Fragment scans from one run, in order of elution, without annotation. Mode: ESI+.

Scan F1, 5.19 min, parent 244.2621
	103.0954(9.1)
	109.1035(8.8)
	135.0548(8.0)
	142.8596(3.7)
	175.0338(6.2)
	205.1311(9.1)
	206.0554(8.8)
	209.1208(7.6)
	227.2527(8.4)
	239.2060(7.6)
	242.7342(2.6)
	244.2614(100.0)

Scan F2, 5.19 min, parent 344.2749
	83.1026(28.8)
	109.0661(26.4)
	181.1424(28.8)
	183.9632(39.2)
	212.0696(41.6)
	217.0635(20.0)
	230.9338(23.2)
	240.2274(100.0)
	241.2388(28.8)
	241.2635(42.4)
	267.0771(25.6)
	271.7748(21.6)
	277.1724(30.4)
	278.2238(32.0)
	285.2069(40.8)
	286.0900(39.2)
	315.1721(24.8)
	322.9396(20.8)
	326.2816(33.6)
	337.3788(28.0)
	342.2253(22.4)
	342.2694(28.8)

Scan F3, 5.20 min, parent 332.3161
	132.0785(13.5)
	149.0240(25.2)
	175.0707(18.8)
	228.2379(15.2)
	237.1481(14.9)
	252.7455(14.2)
	259.2415(18.8)
	261.9628(13.1)
	266.0666(13.1)
	274.2523(16.3)
	277.2553(14.9)
	281.1829(13.5)
	292.2700(13.8)
	294.2773(100.0)
	295.2171(14.2)
	295.2815(25.9)
	295.3068(15.2)
	296.3330(13.5)
	312.2925(18.1)
	313.3008(19.2)
	330.3063(13.8)
	332.3117(44.7)

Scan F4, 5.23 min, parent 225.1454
	105.0670(15.5)
	121.0953(11.6)
	125.1009(12.4)
	141.9548(12.2)
	143.0810(12.2)
	143.1048(11.6)
	152.0570(18.0)
	161.1292(13.8)
	165.1660(11.0)
	178.0513(10.2)
	191.1799(10.8)
	192.0929(13.5)
	192.1839(10.2)
	193.0817(11.9)
	200.0856(13.0)
	207.1721(13.5)
	209.1094(14.1)
	209.1871(10.5)
	209.2073(13.5)
	216.1059(18.0)
	223.0943(11.6)
	225.1461(100.0)

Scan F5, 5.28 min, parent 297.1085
	96.0872(14.1)
	105.0711(14.5)
	135.1127(17.0)
	142.9381(31.8)
	159.9514(13.5)
	178.1547(12.0)
	185.1177(14.5)
	193.0097(12.9)
	217.2102(17.3)
	234.9556(14.1)
	237.1052(17.3)
	239.1291(13.8)
	254.1714(11.0)
	257.2553(11.3)
	261.1806(13.5)
	263.1690(14.1)
	275.2606(15.7)
	277.2354(19.5)
	277.2785(14.8)
	280.0194(11.6)
	280.2607(40.9)
	297.1097(100.0)

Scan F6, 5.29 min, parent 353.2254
	142.9358(60.8)
	225.1395(22.7)
	263.1238(27.8)
	283.1956(46.4)
	297.1250(32.0)
	298.0417(18.6)
	311.1289(51.5)
	313.1613(33.0)
	313.2705(35.1)
	330.3097(41.2)
	351.1448(26.8)
	351.1889(34.0)
	351.2214(68.1)
	351.2791(16.5)
	353.2303(100.0)

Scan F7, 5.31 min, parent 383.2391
	127.0472(8.3)
	139.9769(18.8)
	158.0942(12.1)
	265.9368(11.2)
	282.2754(12.1)
	290.7783(12.8)
	305.7149(10.2)
	325.9654(10.9)
	327.2207(11.8)
	328.9655(10.2)
	331.8778(13.1)
	337.9129(16.3)
	339.3339(12.5)
	341.2283(9.6)
	342.1039(9.3)
	342.2364(6.4)
	345.2659(10.5)
	367.2085(8.6)
	380.2901(14.4)
	380.8259(9.3)
	381.2577(42.8)
	383.2393(100.0)

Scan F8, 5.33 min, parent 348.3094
	100.9944(18.7)
	101.0384(4.0)
	107.9714(23.2)
	119.0756(15.1)
	148.8515(18.2)
	190.9689(6.1)
	195.2224(2.5)
	204.2537(24.2)
	228.9539(17.2)
	249.2894(21.2)
	268.8983(9.6)
	276.1328(16.7)
	286.7197(4.0)
	297.3616(19.7)
	307.1779(9.1)
	312.3059(13.6)
	321.2321(25.8)
	326.9253(22.7)
	330.2971(19.7)
	331.3050(21.7)
	332.2947(12.1)
	348.3115(100.0)

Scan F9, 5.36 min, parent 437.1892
	139.1163(4.7)
	169.0403(9.4)
	185.1393(8.8)
	191.0239(7.1)
	209.1235(12.0)
	237.0345(6.2)
	239.1594(9.6)
	282.7736(7.3)
	301.1971(7.5)
	337.1484(10.3)
	352.1859(9.4)
	355.8445(9.0)
	357.2538(7.9)
	358.9561(6.4)
	366.6897(8.8)
	378.2316(5.8)
	382.0655(8.3)
	410.7782(12.4)
	432.2822(5.8)
	435.1712(7.9)
	435.2806(15.4)
	437.1924(100.0)

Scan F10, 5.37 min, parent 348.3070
	156.1134(35.4)
	178.0856(18.1)
	190.0815(36.1)
	227.0396(36.1)
	227.0696(27.1)
	239.1637(29.9)
	247.0508(18.8)
	249.1498(29.2)
	252.1540(33.3)
	275.2406(29.2)
	287.1209(23.6)
	290.0217(25.7)
	291.6781(34.0)
	318.2214(37.5)
	327.2096(35.4)
	329.2216(40.3)
	330.3036(33.3)
	332.3745(16.7)
	346.2463(20.1)
	346.2960(34.7)
	348.3095(100.0)

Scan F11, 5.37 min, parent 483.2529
	140.0498(42.2)
	159.1167(31.9)
	173.8377(37.9)
	179.1788(47.4)
	186.0801(33.6)
	227.0426(29.3)
	227.0726(36.2)
	229.0955(35.4)
	239.1443(38.8)
	251.1280(32.8)
	306.1358(37.1)
	338.2273(31.9)
	341.2243(48.3)
	357.1371(36.2)
	410.3023(31.0)
	416.2134(31.9)
	435.3955(35.4)
	448.9463(28.4)
	462.2640(40.5)
	480.3149(35.4)
	481.2720(38.8)
	483.2561(100.0)

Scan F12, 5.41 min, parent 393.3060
	95.0618(23.8)
	104.0088(21.6)
	107.0510(30.3)
	109.0391(25.4)
	110.0702(21.1)
	126.0554(29.2)
	134.0299(31.4)
	134.9277(25.9)
	151.0279(33.0)
	165.1275(25.4)
	209.9557(23.8)
	211.2039(25.9)
	222.9707(23.8)
	309.1626(22.7)
	311.1231(43.3)
	318.0974(24.3)
	346.2879(22.7)
	349.3123(28.7)
	355.1917(22.7)
	373.1052(27.0)
	374.2671(25.9)
	393.3074(100.0)

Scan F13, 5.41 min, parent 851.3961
	154.9270(15.2)
	258.9660(16.7)
	261.0777(15.6)
	284.1409(19.2)
	311.1205(14.5)
	313.1296(14.2)
	352.2422(12.8)
	359.1525(13.8)
	395.9019(16.7)
	432.2204(13.5)
	437.1042(17.4)
	437.1936(100.0)
	438.1934(27.7)
	449.9550(14.2)
	463.2704(12.4)
	487.2405(16.3)
	559.3179(14.2)
	583.1914(13.1)
	584.2493(16.7)
	588.3021(13.8)
	590.2539(12.8)
	807.9956(27.3)

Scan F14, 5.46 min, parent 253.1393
	154.1304(14.0)
	219.2211(14.0)
	235.2089(12.0)
	240.0193(5.8)
	251.1659(12.8)
	251.2416(8.1)
	253.1418(100.0)

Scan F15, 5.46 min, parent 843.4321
	113.1484(4.3)
	142.9398(21.9)
	160.9573(3.6)
	162.8185(5.1)
	184.0739(3.8)
	190.1173(3.9)
	228.9691(3.5)
	230.9883(3.7)
	303.1035(4.7)
	310.8796(3.4)
	311.1258(100.0)
	312.1258(13.1)
	313.1250(11.1)
	331.1348(3.9)
	457.1691(3.7)
	463.2489(3.5)
	491.2596(3.7)
	577.2834(4.8)
	578.2926(4.8)
	599.1552(5.2)
	712.4044(5.5)
	723.4484(3.9)

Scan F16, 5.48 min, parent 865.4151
	134.9830(14.9)
	142.9374(52.8)
	160.0444(14.5)
	182.9279(14.5)
	187.1377(14.2)
	245.8634(21.3)
	311.1255(91.8)
	311.1637(14.9)
	312.1110(15.2)
	312.1545(18.4)
	313.1434(14.5)
	327.0799(17.0)
	366.6934(17.0)
	446.7728(15.2)
	447.2609(18.4)
	591.2014(14.5)
	599.2588(100.0)
	600.2681(37.9)
	600.3732(17.7)
	601.2681(48.6)
	602.2535(20.2)
	731.8551(18.4)

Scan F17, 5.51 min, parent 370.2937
	104.0088(25.3)
	115.0895(20.7)
	146.1395(16.7)
	249.1449(23.0)
	250.1953(35.1)
	268.2645(48.9)
	269.2672(22.4)
	270.2773(23.0)
	301.1522(19.0)
	301.3076(21.8)
	311.1217(100.0)
	312.0492(17.8)
	312.1265(23.6)
	323.0969(28.7)
	328.1391(19.5)
	329.1313(20.1)
	333.1805(25.3)
	346.1167(22.4)
	348.0894(23.6)
	351.0588(28.7)
	368.2335(23.0)
	370.2915(57.5)

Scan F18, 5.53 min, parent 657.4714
	117.0968(49.4)
	157.1048(60.9)
	159.1269(66.7)
	172.9495(55.2)
	255.1180(46.0)
	331.1822(49.4)
	343.1207(44.8)
	345.3030(44.8)
	351.1860(50.6)
	353.1880(52.9)
	364.1525(51.7)
	384.2086(43.7)
	394.2644(49.4)
	397.2220(43.7)
	465.0587(47.1)
	469.2455(46.0)
	492.3104(43.7)
	497.2910(49.4)
	510.3286(100.0)
	511.6083(50.6)
	599.2705(44.8)
	655.3171(43.7)

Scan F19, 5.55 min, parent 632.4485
	189.0760(23.9)
	245.1247(22.4)
	293.1043(20.0)
	308.2745(18.5)
	312.1374(17.6)
	313.1403(17.1)
	343.1391(19.5)
	344.1426(19.0)
	345.1107(21.5)
	366.3013(100.0)
	367.2937(20.5)
	443.0666(23.9)
	517.2734(16.1)
	536.6256(22.9)
	593.2484(39.0)
	594.2485(62.9)
	596.3478(18.1)
	602.3506(21.5)
	611.2526(37.5)
	613.2680(30.7)
	629.3410(19.5)
	629.3841(17.1)

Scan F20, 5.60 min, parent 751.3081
	145.0949(7.6)
	291.1923(6.6)
	303.1312(6.4)
	303.1762(6.3)
	304.1126(6.9)
	322.0246(6.6)
	337.1066(27.9)
	366.1903(7.4)
	430.8436(7.9)
	436.2183(7.3)
	437.1416(6.4)
	437.1929(100.0)
	438.1966(19.6)
	439.1980(6.6)
	445.2726(6.6)
	558.3015(7.3)
	599.2672(7.3)
	659.2250(7.3)
	704.4056(6.3)
	749.1702(6.8)
	749.3826(7.4)
	749.4971(6.4)

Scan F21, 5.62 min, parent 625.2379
	126.0620(23.9)
	138.8371(19.7)
	142.9428(19.7)
	149.0556(21.1)
	282.2986(22.9)
	300.2869(22.0)
	311.1604(19.3)
	312.1266(37.2)
	313.1119(19.3)
	315.0483(25.7)
	322.2684(97.3)
	323.2759(72.9)
	324.2678(18.8)
	325.7964(17.4)
	337.1046(100.0)
	338.1096(31.6)
	339.1079(17.4)
	428.3354(18.8)
	472.1195(18.3)
	523.2289(17.9)
	621.5740(21.1)
	622.5602(29.8)

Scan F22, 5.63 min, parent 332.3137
	105.0374(11.3)
	109.1014(12.1)
	147.9835(10.3)
	149.0591(65.7)
	151.0621(10.3)
	177.0910(10.6)
	251.1375(17.4)
	256.0213(10.3)
	264.1190(12.4)
	268.2590(10.0)
	279.2538(10.6)
	296.2918(20.3)
	303.2663(13.2)
	308.2672(11.3)
	309.3585(11.9)
	310.9463(13.2)
	313.2316(11.6)
	314.3066(17.7)
	315.3060(10.6)
	330.2299(11.6)
	330.3002(12.7)
	332.3100(100.0)

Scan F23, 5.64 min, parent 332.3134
	139.1189(19.4)
	149.0581(41.2)
	155.8626(22.3)
	188.7862(24.2)
	254.1209(11.4)
	259.7772(18.5)
	264.7407(15.2)
	265.8105(15.6)
	273.1779(13.7)
	281.2466(15.6)
	289.1450(23.7)
	296.2888(22.8)
	299.2664(15.6)
	303.1454(18.5)
	313.1793(10.9)
	314.3068(40.7)
	314.8863(13.3)
	315.1230(10.9)
	315.3032(25.1)
	330.2087(12.3)
	330.2946(16.1)
	332.3127(100.0)

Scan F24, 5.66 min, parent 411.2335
	98.1034(14.9)
	101.0846(12.4)
	135.0851(13.7)
	205.8900(12.4)
	222.9264(16.1)
	247.0169(14.0)
	255.1532(13.7)
	256.1429(13.7)
	271.0637(12.7)
	298.1074(17.1)
	311.1247(23.9)
	350.1689(19.3)
	357.3034(17.7)
	361.1397(15.2)
	373.1019(13.7)
	393.2549(14.3)
	399.3354(18.3)
	409.2131(13.0)
	409.2299(18.3)
	409.2461(23.9)
	409.3322(20.2)
	411.2368(100.0)

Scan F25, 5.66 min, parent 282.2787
	105.0549(14.5)
	109.1162(12.2)
	191.1783(14.5)
	217.0287(5.9)
	239.1818(14.9)
	245.1561(16.7)
	252.2706(31.7)
	260.1496(22.2)
	263.1920(19.0)
	264.2715(13.1)
	266.2832(16.7)
	267.1979(19.5)
	280.2263(14.0)
	282.2803(100.0)

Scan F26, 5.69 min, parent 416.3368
	110.0677(46.1)
	119.0866(26.5)
	120.0856(38.5)
	124.0790(35.9)
	136.9140(33.3)
	145.0974(44.4)
	178.0034(52.1)
	194.1090(34.2)
	247.1731(20.5)
	282.2821(27.3)
	303.2215(27.3)
	341.1292(28.2)
	353.2067(29.1)
	355.2182(38.5)
	381.2300(14.5)
	383.1716(17.9)
	396.1636(38.5)
	399.2356(30.8)
	411.2023(23.1)
	413.2511(31.6)
	414.2591(47.9)
	416.3306(100.0)

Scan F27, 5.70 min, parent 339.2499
	106.0465(28.9)
	109.9806(21.7)
	149.8733(28.3)
	198.0805(18.3)
	210.1352(19.4)
	211.0971(19.4)
	237.2218(29.4)
	286.7672(11.1)
	299.1551(24.4)
	299.1754(43.9)
	301.1318(17.2)
	310.9676(15.0)
	317.1753(22.2)
	321.1826(20.0)
	321.2824(32.2)
	323.2582(21.7)
	337.0748(47.8)
	337.1060(100.0)
	337.2048(15.0)
	337.2238(24.4)
	337.7155(12.2)
	339.2485(58.3)

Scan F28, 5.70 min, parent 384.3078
	95.1259(38.5)
	129.1037(30.8)
	136.9209(29.8)
	210.1266(50.0)
	251.9616(49.0)
	261.0746(39.4)
	272.7536(30.8)
	275.3433(37.5)
	282.2780(41.4)
	283.2192(36.5)
	297.1046(32.7)
	305.1063(43.3)
	326.2926(33.6)
	339.2314(32.7)
	341.1291(37.5)
	342.6785(33.6)
	343.1308(100.0)
	365.1634(31.7)
	369.2616(74.0)
	382.1671(33.6)
	382.2216(29.8)
	382.2838(54.8)

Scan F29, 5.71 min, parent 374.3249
	123.1119(15.2)
	234.9373(16.0)
	248.8655(16.0)
	255.2319(38.1)
	268.2559(16.0)
	269.2592(14.8)
	275.1879(20.1)
	275.2341(14.3)
	278.0280(18.4)
	305.0365(15.6)
	309.1975(12.7)
	313.2365(23.8)
	315.2321(12.3)
	318.9214(16.4)
	320.3593(14.8)
	351.3611(20.9)
	353.3149(17.2)
	354.1871(17.6)
	354.3257(18.8)
	372.2061(16.8)
	372.3120(84.8)
	374.3231(100.0)

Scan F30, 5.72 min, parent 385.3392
	95.0851(21.7)
	115.0960(24.3)
	144.0228(25.4)
	167.0409(20.1)
	169.1387(28.1)
	197.1152(30.2)
	209.9332(21.7)
	251.1880(22.2)
	294.3116(22.2)
	317.1786(23.3)
	323.1507(20.1)
	325.1394(20.1)
	325.2363(19.6)
	333.2460(29.6)
	343.1310(50.8)
	344.1461(21.2)
	346.1391(22.8)
	346.1946(27.0)
	369.2749(92.6)
	370.2751(26.5)
	383.2103(22.2)
	385.3358(100.0)

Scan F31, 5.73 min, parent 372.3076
	109.1097(4.6)
	113.0510(4.1)
	116.0930(5.5)
	127.1638(5.4)
	143.0665(4.6)
	178.9684(5.3)
	199.0646(4.0)
	204.8941(4.1)
	212.1651(4.0)
	226.1078(4.8)
	255.2320(6.3)
	269.2724(4.5)
	290.1741(4.6)
	305.1719(4.3)
	311.1208(4.7)
	313.2358(13.0)
	315.2495(4.6)
	331.8883(5.7)
	338.6592(4.7)
	343.1645(4.2)
	369.1328(4.1)
	372.3115(100.0)

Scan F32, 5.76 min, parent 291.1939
	133.1488(31.9)
	158.9586(48.3)
	202.1684(31.0)
	211.0882(19.8)
	245.1588(29.3)
	245.1806(22.4)
	248.9911(31.0)
	251.1659(31.0)
	273.2105(42.2)
	273.7141(59.5)
	277.1823(25.0)
	288.8604(15.5)
	289.0431(9.5)
	289.1801(39.6)
	289.2946(37.1)
	291.1914(100.0)

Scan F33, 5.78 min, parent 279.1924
	112.8608(3.8)
	121.0975(10.8)
	125.1276(27.9)
	245.1902(22.2)
	246.2260(26.6)
	259.2161(22.8)
	277.0931(21.5)
	277.1777(17.7)
	277.2007(35.4)
	279.1954(100.0)

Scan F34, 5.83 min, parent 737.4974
	107.0819(6.3)
	123.8883(6.6)
	176.1468(9.6)
	218.9560(5.5)
	233.0710(10.4)
	305.3181(6.6)
	328.7921(6.1)
	331.1529(5.6)
	451.2689(5.6)
	492.8534(5.8)
	507.1520(6.4)
	600.6273(6.9)
	601.2762(6.4)
	647.9042(6.3)
	669.1243(9.1)
	695.3809(5.8)
	697.9339(9.3)
	711.9052(7.3)
	727.3615(6.3)
	735.4406(6.8)
	735.4783(5.6)
	737.5026(100.0)

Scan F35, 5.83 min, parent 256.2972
	107.0840(30.2)
	111.0769(23.1)
	120.0899(24.9)
	124.1188(20.7)
	135.1219(24.9)
	147.1132(32.0)
	149.1407(27.2)
	185.1800(16.6)
	211.2039(23.7)
	212.0464(8.3)
	215.0508(29.0)
	229.2251(20.1)
	231.0609(21.3)
	256.3007(100.0)

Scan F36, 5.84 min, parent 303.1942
	100.9664(61.1)
	111.1252(37.5)
	142.0591(23.6)
	151.1086(50.0)
	187.1460(55.5)
	203.0807(50.0)
	205.1878(52.8)
	212.2407(51.4)
	213.8733(26.4)
	284.2904(59.7)
	285.2221(50.0)
	285.3196(31.9)
	288.7184(58.3)
	300.2791(58.3)
	301.1040(56.9)
	301.1489(41.6)
	301.2922(100.0)
	303.1985(56.9)

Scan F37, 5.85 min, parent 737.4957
	215.1415(6.6)
	241.1401(10.2)
	253.1952(9.4)
	286.1508(6.3)
	362.2333(8.5)
	363.1733(10.9)
	405.2751(12.0)
	429.3168(8.9)
	431.2572(6.8)
	437.1836(6.6)
	485.0511(6.5)
	521.3419(6.6)
	549.3095(8.5)
	549.3608(8.3)
	562.3962(7.9)
	578.0987(7.8)
	598.0990(7.2)
	600.3645(6.6)
	617.1236(7.8)
	698.1712(7.4)
	735.3873(6.6)
	737.5020(100.0)

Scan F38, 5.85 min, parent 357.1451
	155.0907(1.9)
	161.8373(16.9)
	186.0207(12.7)
	231.1760(13.5)
	255.2261(14.2)
	265.2396(3.0)
	265.7747(7.5)
	281.0963(7.5)
	293.2101(10.9)
	301.1492(16.5)
	310.7817(11.2)
	314.1873(17.2)
	315.2925(6.4)
	319.1243(6.7)
	319.3305(12.4)
	328.8827(11.2)
	354.1949(7.1)
	354.3411(13.1)
	355.1508(10.9)
	355.2333(11.2)
	355.2708(12.0)
	357.1471(100.0)

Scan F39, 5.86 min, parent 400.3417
	121.0647(24.6)
	149.1297(29.2)
	173.0961(21.1)
	206.7647(25.1)
	211.0826(26.9)
	259.1616(26.9)
	281.2492(28.6)
	282.2420(23.4)
	282.2822(29.2)
	311.1923(32.0)
	314.1344(25.7)
	337.1744(21.1)
	348.1530(32.0)
	350.8915(24.0)
	355.1657(24.0)
	357.1442(100.0)
	358.1689(23.4)
	359.1371(21.7)
	361.4042(36.0)
	368.4034(28.0)
	389.2341(30.9)
	400.3439(92.6)

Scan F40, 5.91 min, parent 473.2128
	111.0811(32.5)
	130.1550(25.4)
	203.0863(25.4)
	209.1524(26.6)
	215.1383(20.1)
	224.9781(21.3)
	225.2200(26.0)
	227.2016(20.7)
	229.1407(28.4)
	328.1500(21.3)
	349.1383(20.7)
	351.1308(28.4)
	352.1354(28.4)
	383.2452(27.2)
	387.2532(21.3)
	423.1654(27.8)
	430.1827(21.9)
	454.3424(26.0)
	470.3611(20.7)
	471.1210(23.7)
	471.3078(28.4)
	473.2133(100.0)

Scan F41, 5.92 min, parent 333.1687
	133.0891(5.2)
	137.0932(4.4)
	165.0457(4.1)
	221.7568(4.8)
	239.2275(4.7)
	244.2590(4.3)
	251.7371(4.1)
	253.2118(100.0)
	253.9937(3.8)
	254.2184(19.3)
	255.2330(4.8)
	260.8140(6.4)
	272.2179(4.1)
	275.7296(4.1)
	289.0803(4.7)
	289.1784(4.2)
	294.1989(9.5)
	313.1753(4.3)
	313.2704(3.7)
	314.1976(4.1)
	319.0778(3.5)
	331.1932(9.0)

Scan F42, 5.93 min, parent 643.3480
	119.0887(11.6)
	137.1328(10.9)
	142.9405(10.9)
	149.0678(10.9)
	184.9715(10.6)
	199.1462(11.6)
	253.2129(100.0)
	254.2165(22.8)
	268.1776(12.1)
	269.1791(9.9)
	308.8931(10.9)
	311.1253(10.2)
	333.1710(33.9)
	333.2319(11.4)
	356.1563(10.2)
	419.2603(10.2)
	534.2903(13.1)
	547.2910(11.6)
	623.7014(15.8)
	639.1144(17.3)
	641.3301(9.9)
	641.4025(23.5)

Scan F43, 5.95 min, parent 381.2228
	114.1117(27.8)
	173.0463(20.4)
	197.9740(17.6)
	268.2071(24.1)
	294.2093(16.7)
	295.2241(8.8)
	325.1288(18.1)
	349.2785(22.7)
	375.8205(2.3)
	377.1219(17.1)
	379.2451(20.4)
	379.2855(22.2)
	381.2199(100.0)

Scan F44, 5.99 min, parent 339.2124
	106.0771(11.7)
	121.1018(9.1)
	135.0548(10.4)
	170.9684(11.5)
	172.1990(12.0)
	191.1394(3.7)
	233.0679(8.9)
	279.2006(8.1)
	288.1302(8.6)
	296.1479(6.5)
	306.2368(7.6)
	334.0566(8.1)
	337.1100(8.9)
	337.1905(11.7)
	337.2061(6.0)
	337.2294(8.9)
	339.2130(100.0)

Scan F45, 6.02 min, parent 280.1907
	110.1058(44.3)
	111.1168(32.2)
	150.0950(49.6)
	159.1168(35.6)
	159.1821(13.0)
	224.1342(43.5)
	241.1493(46.9)
	277.1526(20.0)
	280.1913(100.0)

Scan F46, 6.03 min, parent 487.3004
	198.0496(59.0)
	211.0912(45.9)
	284.1510(41.0)
	323.8560(77.0)
	342.7778(100.0)
	355.1355(52.5)
	367.1513(50.8)
	394.3195(42.6)
	401.1772(67.2)
	417.0791(70.5)
	421.2475(37.7)
	440.7654(32.8)
	441.2794(83.6)
	467.1769(52.5)
	468.2616(41.0)
	479.3170(29.5)
	484.8185(67.2)
	484.8843(41.0)
	484.9632(73.7)
	485.3577(37.7)

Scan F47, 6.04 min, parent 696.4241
	209.0748(14.6)
	215.0918(12.6)
	289.1380(15.4)
	290.1643(12.9)
	305.1062(12.9)
	313.2354(13.4)
	347.1360(12.9)
	355.1581(14.0)
	357.1434(12.6)
	483.2860(13.7)
	499.2500(14.9)
	548.0738(14.6)
	571.0616(12.3)
	590.0075(14.6)
	627.8389(14.9)
	632.3652(15.4)
	681.4388(14.0)
	692.5762(12.3)
	693.3447(27.4)
	693.9436(31.2)
	694.4553(17.4)
	696.4206(100.0)

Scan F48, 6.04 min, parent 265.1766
	121.0668(18.2)
	132.9170(2.3)
	135.1104(6.6)
	151.0597(17.1)
	222.1987(18.2)
	222.2195(10.1)
	263.1195(27.9)
	263.2433(12.8)
	265.1790(100.0)

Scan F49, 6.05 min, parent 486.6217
	164.9128(66.7)
	222.9724(76.7)
	225.9555(48.3)
	251.0178(86.7)
	254.1429(100.0)
	299.1629(71.7)
	300.2206(65.0)
	302.2033(76.7)
	317.0122(78.4)
	318.9464(73.3)
	357.1525(58.3)
	362.3695(58.3)
	369.1370(45.0)
	371.1588(51.7)
	402.1517(45.0)
	407.1200(58.3)
	424.1692(76.7)
	444.8278(70.0)
	449.0606(50.0)
	451.1930(58.3)
	483.3548(48.3)
	484.9500(55.0)

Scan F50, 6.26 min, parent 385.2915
	150.1474(4.3)
	184.1225(48.7)
	243.9108(34.8)
	284.1576(31.3)
	313.1789(31.3)
	318.2003(30.4)
	336.2538(25.2)
	341.3348(33.9)
	343.2201(33.0)
	344.2278(35.6)
	349.1672(25.2)
	385.2921(100.0)

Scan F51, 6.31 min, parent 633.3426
	120.0811(10.6)
	142.9371(9.1)
	143.9416(10.2)
	144.9343(10.4)
	171.9588(7.8)
	207.0966(10.8)
	222.0740(12.9)
	303.2420(11.2)
	315.9922(8.1)
	339.1552(100.0)
	340.1631(17.4)
	341.1600(9.3)
	347.2248(11.7)
	351.2342(8.3)
	365.1324(44.5)
	366.1275(17.2)
	367.2388(8.9)
	420.1777(9.1)
	551.7933(11.2)
	600.4224(8.3)
	630.3595(11.9)
	631.4158(9.5)

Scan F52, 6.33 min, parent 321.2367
	186.0748(10.3)
	205.9211(11.7)
	232.9920(9.2)
	249.1418(13.1)
	250.8726(10.9)
	260.1684(9.8)
	264.2419(13.1)
	287.2559(11.5)
	303.2324(7.8)
	303.8905(3.1)
	319.1808(9.2)
	319.2220(18.7)
	321.2380(100.0)

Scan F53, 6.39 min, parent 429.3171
	118.0982(4.5)
	123.1119(4.5)
	149.0920(4.0)
	207.2054(3.9)
	210.9610(4.6)
	225.2618(4.0)
	226.9917(3.7)
	270.9158(4.2)
	285.1918(5.3)
	309.2775(6.2)
	310.2658(7.9)
	313.1929(3.6)
	372.1690(3.8)
	384.1341(3.7)
	395.7513(3.6)
	405.1704(3.6)
	426.3523(9.3)
	427.2569(3.8)
	427.3104(3.7)
	427.3567(12.1)
	427.4050(3.6)
	429.3210(100.0)

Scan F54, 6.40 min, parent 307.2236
	122.0080(11.2)
	153.0992(10.4)
	188.7859(6.6)
	234.1052(9.8)
	239.7665(7.4)
	247.0821(8.5)
	249.1764(5.9)
	259.8570(8.2)
	262.2269(6.1)
	267.1974(7.4)
	277.2253(9.8)
	289.1513(7.2)
	305.1790(10.4)
	305.2078(17.6)
	307.2227(100.0)

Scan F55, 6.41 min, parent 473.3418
	97.0279(12.4)
	113.9629(10.6)
	136.9223(7.8)
	158.9562(8.8)
	211.0334(7.2)
	236.1439(8.2)
	260.9941(7.2)
	281.2063(11.8)
	299.0837(8.0)
	307.1432(7.6)
	326.7708(9.6)
	335.1140(9.8)
	339.1637(8.8)
	387.1751(9.4)
	398.3173(8.2)
	407.1441(6.8)
	408.1584(11.2)
	445.2979(6.8)
	470.4002(9.2)
	471.3028(9.0)
	471.3719(8.8)
	473.3459(100.0)

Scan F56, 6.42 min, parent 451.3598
	90.9279(35.9)
	113.1336(37.6)
	133.0891(39.3)
	177.1162(39.3)
	213.2190(38.5)
	221.1409(39.3)
	229.0083(31.6)
	239.1599(38.5)
	257.2516(31.6)
	283.1725(100.0)
	284.1842(32.5)
	292.3347(35.0)
	301.2733(34.2)
	302.2760(36.7)
	303.2664(29.9)
	339.1396(29.1)
	371.1587(30.8)
	380.1309(28.2)
	425.3586(27.3)
	434.3209(30.8)
	449.2487(36.7)
	451.3602(84.6)

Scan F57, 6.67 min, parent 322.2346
	111.0811(2.3)
	112.0312(2.6)
	126.1358(3.5)
	152.9392(2.4)
	187.9910(2.4)
	209.7803(2.4)
	213.1462(3.2)
	223.8005(2.2)
	227.1896(2.9)
	251.1406(2.2)
	251.1879(2.9)
	263.2560(2.5)
	281.1227(3.4)
	283.1285(3.1)
	283.2658(2.2)
	284.1642(2.3)
	291.7019(3.4)
	299.1317(2.7)
	301.1246(2.8)
	306.2821(2.7)
	320.2285(4.8)
	322.2346(100.0)

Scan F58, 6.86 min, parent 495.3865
	90.9792(28.7)
	113.1316(26.8)
	133.0845(30.5)
	177.1109(47.6)
	213.2161(44.5)
	221.1370(64.6)
	258.2461(26.8)
	271.1586(25.6)
	283.1791(32.9)
	289.1754(25.6)
	301.2760(28.1)
	327.2051(62.8)
	346.3061(26.2)
	362.9155(25.0)
	375.2422(28.1)
	407.3412(44.5)
	419.1712(25.6)
	429.3255(40.8)
	436.2188(24.4)
	451.3708(29.9)
	481.2618(24.4)
	495.3916(100.0)

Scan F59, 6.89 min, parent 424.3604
	120.1315(56.9)
	123.1166(40.4)
	151.0966(33.9)
	158.0744(35.8)
	166.0883(45.9)
	221.1648(33.9)
	239.1572(44.9)
	287.1856(32.1)
	309.2128(43.1)
	310.1928(44.0)
	310.2313(31.2)
	313.2182(33.0)
	324.3222(46.8)
	340.2148(41.3)
	344.1393(42.2)
	355.2664(38.5)
	385.1794(52.3)
	407.3379(100.0)
	408.3214(38.5)
	408.3481(67.9)
	422.2903(42.2)
	424.3640(76.1)

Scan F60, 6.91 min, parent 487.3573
	98.9844(7.8)
	221.1378(6.5)
	248.2160(8.5)
	264.1546(9.2)
	285.1919(6.7)
	309.2081(6.0)
	310.0135(7.1)
	310.3150(6.0)
	318.1932(6.2)
	325.1250(5.8)
	351.2455(8.3)
	377.1952(6.4)
	396.2346(10.4)
	427.2036(7.2)
	453.2902(9.7)
	454.2036(6.0)
	459.7174(8.5)
	484.7571(9.9)
	484.7921(6.5)
	485.3028(7.8)
	485.3334(7.6)
	487.3576(100.0)

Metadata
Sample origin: Homo sapiens
Acquired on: maXis
Preparation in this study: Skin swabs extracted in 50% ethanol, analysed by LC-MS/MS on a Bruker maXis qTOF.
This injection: material: facial skin swab; time: day 1
Title: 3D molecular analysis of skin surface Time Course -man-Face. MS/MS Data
